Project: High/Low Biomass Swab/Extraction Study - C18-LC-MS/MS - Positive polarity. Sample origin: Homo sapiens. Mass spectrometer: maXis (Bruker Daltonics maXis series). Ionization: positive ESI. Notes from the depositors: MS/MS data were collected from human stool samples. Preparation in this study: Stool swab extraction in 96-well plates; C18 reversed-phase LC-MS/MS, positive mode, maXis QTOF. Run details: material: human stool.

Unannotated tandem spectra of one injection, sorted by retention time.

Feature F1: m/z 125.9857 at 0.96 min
strong (>30%): 123.967 109.105 107.951 106.028 99.045 85.063 84.961 80.996 77.046

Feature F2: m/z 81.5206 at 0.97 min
strong (>30%): 79.018

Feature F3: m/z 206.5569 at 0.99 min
strong (>30%): 195.047 189.046 183.969 183.029 177.045 167.974 157.027 149.100 105.033 91.061

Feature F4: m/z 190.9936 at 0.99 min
strong (>30%): 167.976 167.941 166.976 162.004 149.965 145.040 139.980 136.946 130.088
medium (5-30%): 121.973

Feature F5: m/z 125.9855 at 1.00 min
strong (>30%): 115.040 107.085 102.974 84.957
medium (5-30%): 108.986 106.993 98.952

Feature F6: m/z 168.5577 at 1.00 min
strong (>30%): 157.067 150.974 146.916 144.963 139.980 123.085 122.970 113.097 107.959 105.033

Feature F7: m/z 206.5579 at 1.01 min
strong (>30%): 197.009 195.051 194.065 186.103 182.118 181.971 179.004 165.119 160.988 105.032

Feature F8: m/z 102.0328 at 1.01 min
strong (>30%): 88.023 79.017
medium (5-30%): 100.079 100.031 98.976 97.032 91.027 84.957

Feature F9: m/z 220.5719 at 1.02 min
strong (>30%): 215.020 209.063 203.103 203.007 188.129 182.008 177.069 173.055 130.002 105.033

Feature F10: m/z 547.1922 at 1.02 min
strong (>30%): 337.103
medium (5-30%): 527.005 471.298 456.053 450.015 387.113 386.984 307.104 233.075 215.063

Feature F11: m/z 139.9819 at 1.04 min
strong (>30%): 139.981 136.994 129.043 118.047 109.101 103.997 98.982 97.065 95.085 82.027

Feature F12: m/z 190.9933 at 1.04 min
strong (>30%): 167.976
medium (5-30%): 166.985 155.107 149.965 149.931 144.048 139.981 136.945 130.088 105.030

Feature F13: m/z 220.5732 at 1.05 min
strong (>30%): 218.075 209.061 200.060 197.013 191.022 188.983 159.074 143.085 105.032 100.083

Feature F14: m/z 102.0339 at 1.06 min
strong (>30%): 97.027 91.023 88.024 79.017
medium (5-30%): 100.039 94.043 84.955 79.033

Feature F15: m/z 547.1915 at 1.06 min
strong (>30%): 337.108
medium (5-30%): 533.499 507.513 461.099 415.061 338.111 329.035 240.969 233.080 207.104

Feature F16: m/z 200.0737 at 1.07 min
strong (>30%): 200.076 185.117 176.903 174.838 166.053 160.875 158.962 157.012 155.021 123.127

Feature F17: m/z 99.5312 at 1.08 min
strong (>30%): 97.026 88.026 82.010

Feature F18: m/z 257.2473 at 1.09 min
strong (>30%): 239.149 239.124 226.086 163.074 133.090 105.033 104.078
medium (5-30%): 255.095 221.956 89.063

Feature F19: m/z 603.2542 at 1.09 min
strong (>30%): 365.136 261.108
medium (5-30%): 560.634 443.991 405.161 366.141 340.075 337.105 283.025 78.088

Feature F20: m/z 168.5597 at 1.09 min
strong (>30%): 166.073 151.039 145.071 144.973 138.057 105.036 99.892 93.066 84.961 80.944

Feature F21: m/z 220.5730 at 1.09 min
strong (>30%): 209.065 202.149 197.012 190.070 185.121 174.003 149.047 143.992 134.938 105.034

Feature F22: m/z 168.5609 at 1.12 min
strong (>30%): 167.048 151.973 149.971 144.975 143.998 117.023 107.976 105.031 84.959 80.944

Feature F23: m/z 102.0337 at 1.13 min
strong (>30%): 88.023 79.018
medium (5-30%): 102.034 97.029 96.982 91.028 89.025 84.959
weak (<5%): 100.033

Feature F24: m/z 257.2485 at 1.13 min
strong (>30%): 239.149 234.766 229.929 164.072 163.074 116.059 105.034 75.046
medium (5-30%): 147.971 89.062

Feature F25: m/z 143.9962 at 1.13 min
strong (>30%): 126.009 125.986 100.954 97.099 84.958
medium (5-30%): 143.999 129.020 125.963 115.080 105.031

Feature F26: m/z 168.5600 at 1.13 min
strong (>30%): 166.052 157.988 149.970 144.959 139.977 132.982 125.974 115.055 108.040 97.989

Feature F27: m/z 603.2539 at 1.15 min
strong (>30%): 366.139 365.136 262.115 261.113
medium (5-30%): 566.804 517.428 464.264 399.075 337.173 289.115

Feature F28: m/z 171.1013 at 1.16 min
strong (>30%): 168.049 163.081 158.035 152.955 151.002 147.044 127.108 109.067 107.089 84.959

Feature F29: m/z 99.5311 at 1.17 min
strong (>30%): 98.005 97.028 96.006 88.026 79.017

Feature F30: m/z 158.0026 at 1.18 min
strong (>30%): 142.845 139.080 134.991 126.047 125.001 124.049 123.079 106.991 96.004 95.085

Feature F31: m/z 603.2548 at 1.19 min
strong (>30%): 366.140 365.135
medium (5-30%): 555.801 517.193 391.228 391.047 365.181 262.113 261.110 229.926

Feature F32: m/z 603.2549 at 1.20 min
strong (>30%): 365.138 261.112
medium (5-30%): 506.219 484.796 472.880 409.104 409.058 366.143 355.027 262.113

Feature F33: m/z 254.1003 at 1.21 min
strong (>30%): 254.100 241.062 239.143 233.072 203.103 195.103 184.992 172.098 147.113 105.033

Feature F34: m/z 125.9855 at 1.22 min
strong (>30%): 84.960
medium (5-30%): 124.037 117.017 111.078 110.976 106.991 106.018 85.076 84.058

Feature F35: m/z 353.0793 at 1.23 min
strong (>30%): 342.702 331.221 330.049 305.160 295.049 285.068 260.048 243.116 238.113 171.065

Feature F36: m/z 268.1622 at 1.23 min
strong (>30%): 249.151 249.038 245.007 238.939 211.206 211.106 203.013 171.029 139.141 109.101

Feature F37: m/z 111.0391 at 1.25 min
strong (>30%): 99.012 97.028 97.014 88.022 87.000
medium (5-30%): 99.958

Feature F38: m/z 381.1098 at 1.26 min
strong (>30%): 379.175 356.208 323.072 313.204 296.196 160.988 149.061 109.109 105.035 77.936

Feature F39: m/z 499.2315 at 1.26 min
strong (>30%): 479.283 365.130 344.859 337.103 311.194 283.259 262.113 261.112 211.094 195.031

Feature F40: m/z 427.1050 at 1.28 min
strong (>30%): 427.100 399.117 366.145 349.028 313.200 265.086 233.075 196.001 181.052 114.088

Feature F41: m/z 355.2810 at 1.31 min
strong (>30%): 355.280 353.290 346.203 321.095 313.017 244.982 225.062 207.046 165.073 118.090

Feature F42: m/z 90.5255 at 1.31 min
strong (>30%): 88.022 79.017
medium (5-30%): 87.981 87.508 85.517 84.461
weak (<5%): 88.411

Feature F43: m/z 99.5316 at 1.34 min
strong (>30%): 97.992 97.032 97.008 88.022 87.001 79.017

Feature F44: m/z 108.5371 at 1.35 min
strong (>30%): 99.012 97.028 87.003 81.030 80.989
medium (5-30%): 107.017 96.129

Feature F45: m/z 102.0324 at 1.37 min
strong (>30%): 97.028 88.023 79.017
medium (5-30%): 100.055 100.031 92.102 90.020 89.025 84.957 83.914

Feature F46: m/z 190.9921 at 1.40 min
strong (>30%): 167.977 150.967 149.967 140.981 139.981 130.084
medium (5-30%): 177.101 141.005 131.017 105.969

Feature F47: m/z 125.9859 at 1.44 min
strong (>30%): 117.036 115.029 114.042 107.065 105.019 84.958
medium (5-30%): 125.987 116.915 114.093 88.028

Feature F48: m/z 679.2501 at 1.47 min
strong (>30%): 365.135 337.105
medium (5-30%): 366.139 338.113 232.198 229.085
weak (<5%): 649.271 444.100 367.143 365.213

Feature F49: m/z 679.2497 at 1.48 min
strong (>30%): 365.136 337.106
medium (5-30%): 499.074 407.164 367.141 366.142 338.111
weak (<5%): 528.042 415.077 364.761

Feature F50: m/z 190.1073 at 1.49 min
strong (>30%): 190.105 168.008 167.978 149.965 148.974 143.997 139.982 130.084 97.994 87.043

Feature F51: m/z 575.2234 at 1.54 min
strong (>30%): 365.134 337.105
medium (5-30%): 497.485 429.120 355.067 339.111 338.105 337.170 336.309 261.112

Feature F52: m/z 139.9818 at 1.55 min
strong (>30%): 139.982 138.076 116.964 90.022 82.028
medium (5-30%): 126.987 121.106 116.001 114.093 99.002

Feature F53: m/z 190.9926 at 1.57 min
strong (>30%): 167.978 149.965 130.085
medium (5-30%): 190.991 174.027 167.866 166.981 160.965 125.987 84.963

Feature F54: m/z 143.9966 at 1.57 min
strong (>30%): 142.055 139.007 125.993 125.094 122.015 102.969 99.047 84.984 84.961 82.015

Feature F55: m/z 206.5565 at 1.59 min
strong (>30%): 196.006 195.047 191.124 179.002 164.052 160.996 149.095 143.998 105.033 100.996

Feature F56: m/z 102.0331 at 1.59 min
strong (>30%): 88.022 79.019
medium (5-30%): 100.031 98.031 97.029 91.028 89.025 84.959 83.085 79.003

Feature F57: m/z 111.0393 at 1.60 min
strong (>30%): 111.037 97.029 96.008 88.023
medium (5-30%): 100.031 97.995 87.011 82.023 79.015 78.000

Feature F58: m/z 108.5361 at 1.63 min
strong (>30%): 106.033 105.036 82.915

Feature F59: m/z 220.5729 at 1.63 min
strong (>30%): 219.057 209.062 198.993 197.940 191.058 179.064 179.003 163.073 105.032 97.108

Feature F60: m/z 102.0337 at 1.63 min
strong (>30%): 97.028 88.023 79.016
medium (5-30%): 100.031 98.023 91.028 87.998 84.965 82.021 80.015
